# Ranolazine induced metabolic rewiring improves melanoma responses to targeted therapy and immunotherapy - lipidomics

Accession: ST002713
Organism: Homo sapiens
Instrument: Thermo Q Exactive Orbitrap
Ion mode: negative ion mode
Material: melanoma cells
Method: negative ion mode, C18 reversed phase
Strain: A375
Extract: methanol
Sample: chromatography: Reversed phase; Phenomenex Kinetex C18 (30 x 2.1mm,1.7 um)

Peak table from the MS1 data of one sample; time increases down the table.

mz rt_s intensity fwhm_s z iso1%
276.146 95 2.0e4 2 - -
183.066 95 2.0e4 6 - -
242.140 95 1.9e4 2 - -
244.156 95 1.8e4 2 - -
220.155 95 1.8e4 2 - -
221.067 95 1.8e4 2 - -
232.156 95 1.8e4 2 - -
143.034 95 1.8e4 2 - -
264.182 95 1.7e4 2 - -
343.177 95 1.5e4 32 - -
184.061 95 1.4e4 2 - -
231.978 95 1.4e4 5 - -
180.066 95 1.4e4 6 - -
169.061 95 1.2e4 2 - -
212.129 95 1.2e4 2 - -
133.050 95 1.0e5 2 - -
177.076 95 9.7e4 2 - -
191.092 95 9.6e4 2 - -
163.060 95 9.3e4 2 - -
205.108 95 8.1e4 2 - -
177.113 95 8.0e4 2 - -
207.087 95 6.9e4 2 - -
249.171 95 6.6e4 2 - -
175.097 95 5.9e4 2 - -
189.076 95 5.8e4 2 - -
221.103 95 5.6e4 2 - -
161.081 95 5.3e4 2 - -
173.081 95 5.1e4 2 - -
205.072 95 4.8e4 2 - -
149.045 95 4.5e4 2 - -
193.108 95 4.4e4 2 - -
219.087 95 4.4e4 2 - -
217.108 95 4.3e4 2 - -
235.155 95 4.2e4 2 - -
233.103 95 4.2e4 2 - -
205.144 95 4.0e4 2 - -
265.166 95 3.9e4 2 - -
145.050 95 3.8e4 2 - -
163.097 95 3.7e4 2 - -
189.113 95 3.7e4 2 - -
247.119 95 3.7e4 2 - -
141.066 95 3.7e4 3 - -
235.119 95 3.6e4 2 - -
249.135 95 3.6e4 2 - -
202.108 95 3.6e4 2 - -
221.139 95 3.6e4 2 - -
175.061 95 3.5e4 2 - -
146.081 95 3.5e4 2 - -
155.082 95 3.5e4 3 - -
188.092 95 3.4e4 2 - -
190.108 95 3.3e4 2 - -
204.124 95 3.3e4 2 - -
174.113 95 3.2e4 2 - -
171.066 95 3.2e4 3 - -
251.150 95 3.2e4 2 - -
172.097 95 3.2e4 2 - -
219.124 95 3.1e4 2 - -
231.087 95 3.1e4 3 - -
263.151 95 3.0e4 2 - -
158.081 95 3.0e4 2 - -
200.092 95 3.0e4 2 - -
185.093 95 2.9e4 2 - -
231.124 95 2.9e4 3 - -
199.108 95 2.9e4 2 - -
218.103 95 2.9e4 2 - -
187.061 95 2.9e4 2 - -
141.055 95 2.9e4 2 - -
234.135 95 2.8e4 2 - -
216.124 95 2.8e4 2 - -
176.092 95 2.8e4 2 - -
144.066 95 2.8e4 3 - -
220.119 95 2.7e4 2 - -
186.077 95 2.7e4 2 - -
197.093 95 2.6e4 2 - -
182.082 95 2.5e4 2 - -
275.114 95 2.5e4 2 - -
233.139 95 2.5e4 2 - -
211.109 95 2.4e4 3 - -
167.082 95 2.4e4 3 - -
161.045 95 2.4e4 2 - -
169.098 95 2.4e4 4 - -
188.129 95 2.4e4 2 - -
172.061 95 2.4e4 2 - -
219.160 95 2.3e4 2 - -
274.130 95 2.3e4 2 - -
131.034 95 2.3e4 2 - -
248.151 95 2.2e4 2 - -
216.088 95 2.2e4 2 - -
174.076 95 2.2e4 2 - -
277.130 95 2.1e4 2 - -
228.124 95 2.1e4 2 - -
237.134 95 2.1e4 2 - -
218.140 95 2.1e4 2 - -
230.103 95 2.1e4 2 - -
265.130 95 2.1e4 2 - -
278.161 95 2.1e4 2 - -
243.088 95 2.0e4 2 - -
198.113 95 2.0e4 3 - -
152.071 95 2.0e4 2 - -
169.050 95 2.0e4 2 - -
235.082 95 2.0e4 2 - -
303.145 95 2.0e4 2 - -
198.077 95 2.0e4 2 - -
183.077 95 2.0e4 2 - -
291.145 95 1.9e4 2 - -
132.066 95 1.9e4 2 - -
153.055 95 1.9e4 6 - -
242.104 95 1.9e4 2 - -
179.056 95 1.9e4 2 - -
171.077 95 1.9e4 2 - -
153.066 95 1.8e4 4 - -
305.161 95 1.8e4 3 - -
127.039 95 1.8e4 4 - -
212.093 95 1.8e4 2 - -
217.072 95 1.8e4 2 - -
241.119 95 1.8e4 2 - -
168.066 95 1.7e4 3 - -
270.135 95 1.7e4 2 - -
168.102 95 1.6e4 8 - -
259.083 95 1.6e4 3 - -
149.060 95 1.6e4 110 - -
154.050 95 1.5e4 5 - -
152.034 95 1.5e4 26 - -
289.166 95 1.5e4 4 - -
199.061 95 1.4e4 2 - -
317.125 95 1.4e4 4 - -
226.108 95 1.4e4 2 - -
193.087 95 1.2e4 65 - -
139.039 95 1.2e4 42 - -
179.082 95 1.1e4 4 - -
207.123 96 1.4e5 2 - -
149.081 96 1.2e5 2 - -
223.119 96 3.9e4 2 - -
165.076 96 3.0e4 2 - -
206.103 96 2.3e4 2 - -
179.092 96 1.7e4 2 - -
126.055 96 1.5e4 6 - -
166.050 96 1.4e4 14 - -
175.133 96 1.3e4 3 - -
506.990 96 1.1e4 2 - -
299.114 96 1.1e4 38 - -
233.176 96 2.5e4 2 - -
327.266 96 1.3e4 2 - -
391.198 96 1.0e4 26 - -
537.666 96 2.2e4 3 - -
525.250 97 5.9e4 13 - -
443.265 97 9.0e3 3 - -
401.302 97 5.7e4 16 1 24
299.006 97 1.2e4 28 - -
419.229 97 8.7e3 3 - -
148.076 97 7.6e3 3 - -
187.009 97 7.5e3 3 - -
477.270 98 9.1e3 4 - -
148.969 98 8.7e3 4 - -
513.665 98 5.4e4 5 2 48
242.184 98 2.0e4 32 - -
307.078 98 1.6e4 9 - -
234.971 98 1.2e4 4 - -
144.110 98 1.1e4 17 - -
399.239 98 8.5e3 3 - -
401.182 98 8.5e3 2 - -
401.255 98 7.8e3 4 - -
526.253 99 2.2e4 13 - -
219.007 99 1.5e4 8 - -
789.549 99 1.0e4 3 - -
232.062 99 8.9e3 3 - -
287.187 99 8.9e3 3 - -
373.224 99 8.2e3 2 - -
404.151 99 2.4e4 10 - -
255.247 99 1.7e4 8 - -
350.126 99 1.5e4 6 - -
325.079 99 1.1e4 9 - -
517.266 99 8.9e3 3 - -
307.158 99 6.6e3 3 - -
521.182 99 5.3e4 3 1 26
218.876 99 1.0e4 3 - -
174.860 99 9.7e3 5 - -
196.894 99 8.5e3 6 - -
247.892 100 1.2e4 5 - -
289.087 100 9.8e3 6 - -
221.082 100 8.8e3 3 - -
176.960 100 8.8e3 4 - -
533.297 100 7.9e3 8 - -
339.254 100 6.8e3 3 - -
256.200 100 3.1e4 23 - -
507.666 100 2.1e4 3 2 71
719.345 100 1.4e4 6 - -
137.891 100 1.1e4 27 - -
325.202 100 1.1e4 13 - -
132.899 100 1.1e4 15 - -
209.154 100 8.6e3 3 - -
538.673 101 7.4e4 3 2 49
235.978 101 5.3e4 3 - -
316.258 101 1.2e4 17 - -
425.291 101 1.1e4 4 - -
487.255 101 9.7e3 8 - -
459.224 101 9.6e3 13 - -
492.058 101 8.7e4 3 1 26
606.002 101 7.4e4 3 1 33
194.082 101 5.6e4 17 - -
